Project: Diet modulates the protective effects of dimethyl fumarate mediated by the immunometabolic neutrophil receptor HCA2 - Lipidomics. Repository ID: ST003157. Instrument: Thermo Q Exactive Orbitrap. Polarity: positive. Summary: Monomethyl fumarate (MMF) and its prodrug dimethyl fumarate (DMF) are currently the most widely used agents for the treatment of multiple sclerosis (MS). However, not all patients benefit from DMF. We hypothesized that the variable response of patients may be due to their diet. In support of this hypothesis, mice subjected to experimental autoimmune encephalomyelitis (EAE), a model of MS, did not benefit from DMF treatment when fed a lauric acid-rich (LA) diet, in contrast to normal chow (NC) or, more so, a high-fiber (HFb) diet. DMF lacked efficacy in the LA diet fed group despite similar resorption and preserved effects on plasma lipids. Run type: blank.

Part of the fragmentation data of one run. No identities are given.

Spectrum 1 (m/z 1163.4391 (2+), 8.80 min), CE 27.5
170.9713:73
190.9872:87
245.0313:100
577.5665:850
578.5646:193
701.5558:999
702.5556:224
760.6302:561
761.6372:168
773.5061:129
1167.0437:148
1309.3130:151
1313.4304:146
1552.0901:169

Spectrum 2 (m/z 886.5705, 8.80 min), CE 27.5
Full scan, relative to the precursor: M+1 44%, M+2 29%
86.0967:245
91.9525:966
101.0946:199
103.9859:196
189.9965:233
196.0782:238
346.4095:253
577.5649:999
701.5528:901

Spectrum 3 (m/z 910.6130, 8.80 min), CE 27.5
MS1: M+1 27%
86.0967:187
91.9535:592
153.1527:180
154.9599:178
577.5634:999
701.5526:757

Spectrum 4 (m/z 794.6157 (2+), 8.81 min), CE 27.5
121.3212:406
132.4257:472
138.3837:489
143.3374:484
144.8893:492
187.4439:526
299.8878:639
834.8391:815
1136.1874:999

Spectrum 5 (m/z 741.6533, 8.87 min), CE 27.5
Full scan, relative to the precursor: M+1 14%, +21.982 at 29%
86.0968:50
184.0740:999
185.0775:353
186.0784:260

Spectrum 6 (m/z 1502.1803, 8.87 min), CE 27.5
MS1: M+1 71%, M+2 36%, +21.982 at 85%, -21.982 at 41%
126.0835:48
146.9821:117
156.8932:47
163.1776:54
210.3183:50
218.0577:53
232.0067:51
360.2890:60
502.7614:63
570.5523:311
571.5515:293
577.5645:999
701.5576:816
760.6322:280

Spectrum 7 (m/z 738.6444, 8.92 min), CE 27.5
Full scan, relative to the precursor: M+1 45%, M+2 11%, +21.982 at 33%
184.0741:999

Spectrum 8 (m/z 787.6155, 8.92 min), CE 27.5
184.0735:91
198.9750:999
199.9785:80
216.9857:84
570.5502:227

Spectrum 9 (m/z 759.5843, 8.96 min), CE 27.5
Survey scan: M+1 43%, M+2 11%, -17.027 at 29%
70.9469:165
91.9504:821
129.0190:179
184.0743:999
314.7873:220
365.3054:184
414.3420:213
431.1682:307
576.5605:948
744.2655:219

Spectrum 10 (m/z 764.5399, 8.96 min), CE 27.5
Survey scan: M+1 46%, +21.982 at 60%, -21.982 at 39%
195.0037:999
570.5490:109

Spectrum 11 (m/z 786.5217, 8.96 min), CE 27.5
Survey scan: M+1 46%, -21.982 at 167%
176.9927:47
184.0740:80
198.9750:999
216.9854:84
522.3206:56
544.3029:52
786.5278:412

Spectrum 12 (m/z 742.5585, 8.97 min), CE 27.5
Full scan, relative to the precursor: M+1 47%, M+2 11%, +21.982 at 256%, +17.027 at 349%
91.9497:999
92.9580:282
163.0574:282
184.0739:946
185.0775:447
241.8394:286
278.9738:287
326.6657:267
570.5541:349
649.9062:300

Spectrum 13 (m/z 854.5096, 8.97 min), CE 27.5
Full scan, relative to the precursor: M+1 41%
91.9508:75
198.9749:951
216.9859:57
544.3025:57
786.5283:999

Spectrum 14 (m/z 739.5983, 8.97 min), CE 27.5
184.0741:999
185.0774:112

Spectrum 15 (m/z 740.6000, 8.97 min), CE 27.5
184.0740:999
185.0776:241
186.0783:79

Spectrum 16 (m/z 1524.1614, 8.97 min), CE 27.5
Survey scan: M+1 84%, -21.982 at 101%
161.1864:163
168.6283:160
222.6614:152
227.3617:142
276.7251:137
320.4044:150
321.5017:137
577.5670:999
596.1987:160
701.5527:833
1123.6804:174
1149.3735:164
1212.8647:174
1505.8673:186

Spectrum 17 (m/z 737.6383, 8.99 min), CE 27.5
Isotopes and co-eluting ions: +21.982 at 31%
91.9505:129
184.0740:999

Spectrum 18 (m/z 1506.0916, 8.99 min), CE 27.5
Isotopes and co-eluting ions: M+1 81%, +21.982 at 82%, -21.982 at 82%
195.0035:999
570.5491:161
592.5333:73
764.5413:84

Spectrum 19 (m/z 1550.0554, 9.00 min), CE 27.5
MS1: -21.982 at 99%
198.9749:429
785.5262:50
786.5291:999
962.5137:70
1550.0785:156

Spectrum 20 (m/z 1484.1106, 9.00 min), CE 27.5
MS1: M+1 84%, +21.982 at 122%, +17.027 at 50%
225.2222:62
272.2973:71
346.3328:51
570.5494:999

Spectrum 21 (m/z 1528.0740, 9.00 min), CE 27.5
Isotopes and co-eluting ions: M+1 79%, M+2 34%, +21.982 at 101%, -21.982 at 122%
198.9747:579
544.3041:50
786.5276:999
1071.4882:49
1165.3333:44
1248.8594:43

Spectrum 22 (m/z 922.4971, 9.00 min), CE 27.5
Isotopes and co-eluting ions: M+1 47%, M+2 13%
91.9491:100
198.9751:678
216.9854:67
786.5269:999

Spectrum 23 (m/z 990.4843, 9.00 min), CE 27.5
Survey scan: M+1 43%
91.9485:75
91.9543:87
190.9345:40
198.9747:470
451.3548:41
459.9320:40
720.0925:41
786.5270:999

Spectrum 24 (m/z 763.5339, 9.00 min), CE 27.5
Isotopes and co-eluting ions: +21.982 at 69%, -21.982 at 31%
91.9472:73
91.9528:181
195.0037:999
466.2634:54
569.5433:75
591.5213:41
616.8525:40

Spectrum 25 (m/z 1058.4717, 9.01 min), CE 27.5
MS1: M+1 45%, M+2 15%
82.0269:50
91.9487:167
91.9547:107
172.9413:54
198.9746:412
312.9322:70
671.7953:74
765.9351:64
786.5276:999

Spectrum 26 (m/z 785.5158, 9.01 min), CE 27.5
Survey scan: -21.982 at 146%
69.0364:77
73.9962:105
91.9523:400
184.0743:219
198.9752:999
216.9868:184
276.1331:108
533.0587:112
619.3325:98
785.5148:401

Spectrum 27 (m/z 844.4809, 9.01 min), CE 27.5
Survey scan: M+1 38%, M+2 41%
91.9522:491
108.9446:116
158.9643:120
198.9748:714
786.5269:999
831.0975:141

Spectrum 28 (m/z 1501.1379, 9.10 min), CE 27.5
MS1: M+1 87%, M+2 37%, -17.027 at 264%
118.4261:138
379.7761:134
475.5029:127
557.2825:128
570.5480:999
736.3173:117
756.6866:115
810.1191:129
919.1447:114

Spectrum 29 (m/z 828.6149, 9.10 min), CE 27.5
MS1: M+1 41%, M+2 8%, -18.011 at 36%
86.0968:254
91.9496:167
91.9550:64
146.9822:114
550.4352:61
577.5640:999
637.9888:66
638.3069:69
683.5355:60
701.5576:626
760.6262:141

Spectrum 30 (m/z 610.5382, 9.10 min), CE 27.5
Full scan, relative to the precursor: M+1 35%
89.9285:279
91.9496:999
248.1427:282
310.3106:282
447.3647:355
463.2821:284
610.5414:710

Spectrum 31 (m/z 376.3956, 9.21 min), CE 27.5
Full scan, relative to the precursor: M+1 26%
91.9489:131
91.9537:151
95.0860:119
135.1173:133
147.1170:281
161.1331:225
179.0440:109
254.2871:113
264.7635:135
376.3968:999

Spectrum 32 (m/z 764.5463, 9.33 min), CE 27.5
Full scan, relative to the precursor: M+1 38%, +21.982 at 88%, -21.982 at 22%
61.9116:89
91.9521:396
104.8534:98
142.8569:100
149.0243:93
195.0034:999
200.1457:109
467.6981:119
603.2827:149

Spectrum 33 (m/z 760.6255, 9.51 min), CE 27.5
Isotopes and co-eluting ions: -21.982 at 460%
54.9465:83
86.0966:252
91.9527:231
132.0869:123
184.0741:999
235.1111:108
264.1154:139
461.3805:134
577.5688:879
586.1840:127
701.5621:234

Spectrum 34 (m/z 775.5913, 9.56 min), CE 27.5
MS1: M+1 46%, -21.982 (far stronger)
86.0967:309
146.9823:999
570.5495:231
592.5313:375
716.5247:98

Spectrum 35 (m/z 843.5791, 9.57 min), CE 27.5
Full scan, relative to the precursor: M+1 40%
86.0966:296
146.9822:999
570.5490:260
592.5309:661
716.5239:375
775.5981:243

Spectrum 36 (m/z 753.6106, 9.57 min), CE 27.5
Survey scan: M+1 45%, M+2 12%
184.0740:999

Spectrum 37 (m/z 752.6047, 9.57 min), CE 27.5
184.0740:999

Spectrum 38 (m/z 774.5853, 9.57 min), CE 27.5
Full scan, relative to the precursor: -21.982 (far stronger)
86.0967:301
146.9822:999
569.5426:211
591.5254:397
715.5160:95
774.5903:41

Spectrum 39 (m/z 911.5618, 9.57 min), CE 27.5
86.0967:331
91.9520:274
146.9824:999
147.0897:62
149.9138:55
157.8601:53
184.7887:58
254.1864:50
303.3242:59
570.5500:308
592.5312:710
716.5194:408
742.6844:61
775.6034:377

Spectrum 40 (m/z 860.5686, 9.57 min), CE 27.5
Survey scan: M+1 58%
86.0967:331
91.9520:274
146.9822:999
294.1436:72
570.5460:332
592.5309:496
716.5214:331
775.6033:327

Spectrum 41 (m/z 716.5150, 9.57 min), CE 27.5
91.9485:123
91.9544:75
98.9304:42
121.0265:43
146.9822:999
354.1324:45
355.8783:45
570.5464:143
592.5298:171
678.1902:49

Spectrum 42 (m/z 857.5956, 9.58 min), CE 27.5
86.0967:278
91.9482:123
91.9541:226
103.9075:79
127.8386:68
146.9823:999
208.1811:79
221.8941:83
299.0373:80
570.4622:102
570.5480:364
592.5319:717
716.5189:326
775.5955:204

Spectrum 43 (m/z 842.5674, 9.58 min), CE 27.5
86.0967:384
91.9482:174
91.9545:264
94.1287:100
146.9822:999
569.5379:249
591.5250:660
715.5156:359
774.5900:224

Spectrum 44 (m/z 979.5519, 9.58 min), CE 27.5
86.0966:373
91.9484:297
91.9543:243
112.8929:140
146.9006:117
146.9822:888
425.1225:137
440.3609:130
570.5460:172
592.5295:999
716.5246:723
775.5976:748

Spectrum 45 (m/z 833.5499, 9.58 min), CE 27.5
74.8888:75
84.9292:92
86.0967:247
91.9521:396
146.9823:999
195.1525:94
325.9624:107
552.4789:105
570.5433:240
592.5340:674
693.0419:97
716.5226:269
775.5948:221

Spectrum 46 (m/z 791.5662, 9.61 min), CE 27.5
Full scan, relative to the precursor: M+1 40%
86.0967:434
91.9534:116
162.9562:999
570.5466:112
732.5014:154

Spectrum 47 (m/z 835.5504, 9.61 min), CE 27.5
86.0967:279
87.8919:167
91.9506:695
146.9822:999
244.2810:196
592.5313:693
716.5129:252
761.4833:199
775.5910:319

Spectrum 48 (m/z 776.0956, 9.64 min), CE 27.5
86.0967:281
146.9822:999
570.5494:170
592.5309:315
593.5349:62
716.5222:63

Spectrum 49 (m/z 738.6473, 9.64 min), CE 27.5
184.0739:999

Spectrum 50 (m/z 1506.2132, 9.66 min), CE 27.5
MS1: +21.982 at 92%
184.0739:999
753.6154:50

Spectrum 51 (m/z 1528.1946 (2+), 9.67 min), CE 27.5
570.5488:178
592.5309:619
716.5240:643
774.5936:42
775.5976:999
776.6011:57

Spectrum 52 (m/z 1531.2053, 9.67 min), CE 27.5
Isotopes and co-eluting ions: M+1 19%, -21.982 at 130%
146.9822:999
570.5491:141
571.5522:174
572.5560:115
592.5317:335
593.5339:503
594.5382:296
716.5248:184
717.5275:306
718.5300:277
775.5948:156
776.6013:289
777.6026:250
778.6039:108

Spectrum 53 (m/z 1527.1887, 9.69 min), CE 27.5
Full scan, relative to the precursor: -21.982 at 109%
146.9822:999
198.0886:112
569.5423:153
570.5491:286
591.5249:496
592.5308:619
715.5195:275
716.5232:417
774.5908:311
775.5970:462

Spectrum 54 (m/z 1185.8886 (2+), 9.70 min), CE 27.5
570.5485:232
571.5543:55
592.5312:730
593.5342:226
716.5242:653
717.5279:192
774.5903:42
775.5973:999
776.6004:365

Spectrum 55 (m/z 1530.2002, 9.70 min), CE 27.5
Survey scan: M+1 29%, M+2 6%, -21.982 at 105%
146.9822:999
198.0894:94
570.5490:183
571.5520:206
572.5548:66
592.5311:544
593.5341:523
594.5377:234
716.5239:309
717.5271:357
718.5305:154
775.5971:263
776.6003:383
777.6044:186

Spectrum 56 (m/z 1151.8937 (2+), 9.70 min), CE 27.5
198.0898:44
474.2975:45
570.5490:334
571.5519:110
591.5227:41
592.5308:975
593.5338:341
716.5240:790
717.5272:290
775.5975:999
776.6004:400

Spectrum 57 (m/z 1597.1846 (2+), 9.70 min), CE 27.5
570.5494:135
571.5510:72
592.5311:512
593.5339:269
716.5240:487
717.5283:302
775.5969:999
776.6014:629
1529.2137:82

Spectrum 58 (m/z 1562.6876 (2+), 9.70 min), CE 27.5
570.5495:168
571.5515:44
592.5305:539
593.5345:149
716.5234:529
717.5296:144
774.5871:84
775.5976:999
776.6000:320
1528.2041:56

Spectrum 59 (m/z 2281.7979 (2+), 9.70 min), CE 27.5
570.5490:107
592.5304:382
593.5355:67
716.5240:414
717.5266:122
767.6367:47
774.5897:77
775.5977:999
776.5988:280
1528.2001:93
1529.2032:60

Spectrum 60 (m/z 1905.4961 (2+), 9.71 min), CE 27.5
570.5486:153
592.5305:536
593.5353:169
716.5237:550
717.5273:165
767.6332:45
774.5931:64
775.5972:999
776.6013:410
777.5977:57
1528.2112:91
1529.2191:70

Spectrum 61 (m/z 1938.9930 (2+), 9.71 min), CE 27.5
570.5479:96
592.5312:445
593.5347:108
715.5214:52
716.5238:494
717.5316:106
774.5855:87
775.5969:999
776.6031:286
1528.2142:93
1529.2101:72

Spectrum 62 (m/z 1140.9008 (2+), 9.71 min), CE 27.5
184.0736:999
330.8690:158
486.8998:196
592.5263:281
716.5234:322
753.5871:204
775.5910:383
1264.6316:253

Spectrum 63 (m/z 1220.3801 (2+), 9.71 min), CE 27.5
570.5504:163
571.5522:67
592.5309:609
593.5341:190
716.5228:548
717.5292:179
774.5880:50
775.5970:999
776.5999:366

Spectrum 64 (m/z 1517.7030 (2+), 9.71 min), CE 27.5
355.5749:65
429.9346:68
511.3906:174
541.2883:69
570.5533:197
592.5320:761
593.5310:159
716.5234:697
717.5300:204
753.6168:346
775.5971:999
776.6036:310
1767.3516:100
1773.7723:84

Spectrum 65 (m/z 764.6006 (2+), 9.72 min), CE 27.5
228.8426:688
452.5216:764
471.8185:774
664.5267:999
762.3982:789
1131.0779:884
1300.1343:861

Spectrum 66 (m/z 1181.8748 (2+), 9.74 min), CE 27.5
220.1371:76
220.9570:89
243.3566:88
368.9567:106
570.5502:296
592.5316:780
593.5281:489
597.8631:124
716.5223:606
717.5299:235
775.5952:999
776.5991:487
1200.1978:121

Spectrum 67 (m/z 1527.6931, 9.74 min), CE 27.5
146.9822:999
198.0895:104
569.5427:74
570.5499:326
591.5248:258
592.5312:964
715.5182:152
716.5244:670
774.5913:131
775.5977:674

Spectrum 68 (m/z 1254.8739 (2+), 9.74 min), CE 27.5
570.5495:151
571.5566:72
592.5304:682
593.5348:295
594.5410:84
716.5242:511
717.5233:290
718.5362:68
775.5980:999
776.6003:677
777.6076:173
1052.0223:54
1529.1624:62
2348.9751:54

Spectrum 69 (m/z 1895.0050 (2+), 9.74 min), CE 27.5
360.3402:137
406.2217:136
510.5061:273
520.2729:161
592.5329:625
716.5258:507
717.5298:260
775.5951:999
776.6091:543
1593.9226:210
1900.9657:204

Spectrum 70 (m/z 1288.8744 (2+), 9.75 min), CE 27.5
497.4327:83
498.9446:120
570.5505:177
571.5519:104
592.5290:752
593.5342:370
716.5198:622
717.5278:353
775.5985:999
776.6006:741
777.6078:108
1337.3730:105
1485.5153:96
2127.9204:119

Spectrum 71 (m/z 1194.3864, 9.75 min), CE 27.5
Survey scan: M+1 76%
86.0967:438
91.9525:937
112.0015:121
146.9821:999
149.0186:142
237.2461:130
570.5480:312
592.5301:604
593.5312:189
716.5210:362
775.5921:454

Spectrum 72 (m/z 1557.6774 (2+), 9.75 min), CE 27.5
570.5544:279
592.5338:455
593.5345:204
716.5267:599
775.6011:999
776.6008:269
817.0320:140
2109.0029:158

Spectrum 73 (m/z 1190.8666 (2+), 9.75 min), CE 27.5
170.8952:351
213.7655:394
300.7114:450
449.3064:541
508.8312:799
592.5279:737
613.8449:753
775.5972:999
1786.8052:645
1905.2076:729
2163.1484:773

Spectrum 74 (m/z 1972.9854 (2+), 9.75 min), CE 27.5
457.7596:135
570.5500:192
592.5317:587
592.6153:162
663.3652:145
716.5260:536
717.5304:206
775.5984:999
776.6069:393
1380.6266:195
3361.5898:246
3516.0930:258

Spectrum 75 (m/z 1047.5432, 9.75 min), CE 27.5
86.0969:423
89.0191:102
91.9486:239
91.9547:219
93.1201:89
146.9819:976
570.5464:354
592.5269:820
700.0243:154
716.5276:639
775.5994:999

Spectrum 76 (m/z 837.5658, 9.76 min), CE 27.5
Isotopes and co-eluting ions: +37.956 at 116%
61.9601:316
86.0968:671
91.9482:999
91.9543:928
168.8839:537
297.7517:470
340.6709:454
386.1512:544
464.3180:668
535.0865:584
555.3561:558
559.6255:510

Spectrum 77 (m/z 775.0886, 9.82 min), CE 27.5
86.0967:278
146.9823:999
570.5489:198
591.5253:44
592.5312:358
716.5237:83

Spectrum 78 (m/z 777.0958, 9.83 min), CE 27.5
86.0967:284
146.9823:999
147.9857:61
571.5516:172
592.5287:52
593.5347:338
594.5374:52
717.5291:69

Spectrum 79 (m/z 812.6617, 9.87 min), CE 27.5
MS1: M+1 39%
76.1064:281
91.9537:814
184.0742:999
371.8342:311
555.5711:302
558.0443:315

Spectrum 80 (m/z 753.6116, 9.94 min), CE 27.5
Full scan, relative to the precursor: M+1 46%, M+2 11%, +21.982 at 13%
184.0740:999

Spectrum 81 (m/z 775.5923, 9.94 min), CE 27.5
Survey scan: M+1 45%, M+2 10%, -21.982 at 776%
86.0967:265
146.9823:999
570.5489:203
592.5312:395
716.5256:94

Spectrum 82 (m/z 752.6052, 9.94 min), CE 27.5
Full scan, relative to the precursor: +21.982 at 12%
184.0740:999

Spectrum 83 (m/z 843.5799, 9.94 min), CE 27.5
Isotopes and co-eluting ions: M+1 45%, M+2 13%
65.9478:46
86.0966:251
91.9522:130
146.9823:999
147.9860:66
570.5504:45
571.5515:173
592.5284:123
593.5346:620
716.5157:42
717.5287:316
776.5999:315

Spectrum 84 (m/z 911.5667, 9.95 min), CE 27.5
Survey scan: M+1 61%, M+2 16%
86.0967:389
91.9536:269
98.0375:98
146.9821:999
159.8843:78
177.9689:90
383.7328:94
570.5522:422
592.5323:899
716.5263:574
775.6014:538

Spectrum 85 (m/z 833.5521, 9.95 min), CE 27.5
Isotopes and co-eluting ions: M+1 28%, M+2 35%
86.0967:415
89.9970:131
91.9509:887
116.0301:151
146.9819:999
187.8269:167
193.0892:146
224.1290:145
577.5660:182
592.5275:642
622.7385:177
671.4312:194
716.5234:346
775.5884:469

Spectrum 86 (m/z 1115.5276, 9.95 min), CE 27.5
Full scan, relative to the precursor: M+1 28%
78.8743:153
86.0969:232
91.9496:659
146.9820:399
199.0118:174
298.1469:183
550.8759:220
592.5267:682
716.5209:503
775.6019:999

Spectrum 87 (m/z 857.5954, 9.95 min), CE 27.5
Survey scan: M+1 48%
79.9802:264
86.0968:390
91.9529:999
109.1238:206
146.9824:962
302.7291:293
309.9989:244
570.5415:289
592.5263:611
716.5267:402

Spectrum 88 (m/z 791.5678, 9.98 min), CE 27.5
91.9510:999
111.9154:225
129.1029:275
162.9566:526
169.9973:255
183.7999:238
278.8947:254
525.6668:272
662.1021:249
721.8944:266

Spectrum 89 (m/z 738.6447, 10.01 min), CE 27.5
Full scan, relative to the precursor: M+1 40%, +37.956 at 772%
74.0968:58
91.9486:51
184.0739:999

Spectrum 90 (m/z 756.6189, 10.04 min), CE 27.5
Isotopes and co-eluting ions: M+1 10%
86.0969:44
91.9512:53
167.9810:49
184.0739:999
185.0775:340
186.0784:258

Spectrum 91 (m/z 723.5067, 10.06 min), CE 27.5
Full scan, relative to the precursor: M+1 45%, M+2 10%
55.0290:58
60.0561:41
439.2046:178
495.2677:999
551.3305:755
607.3931:329
663.4560:56
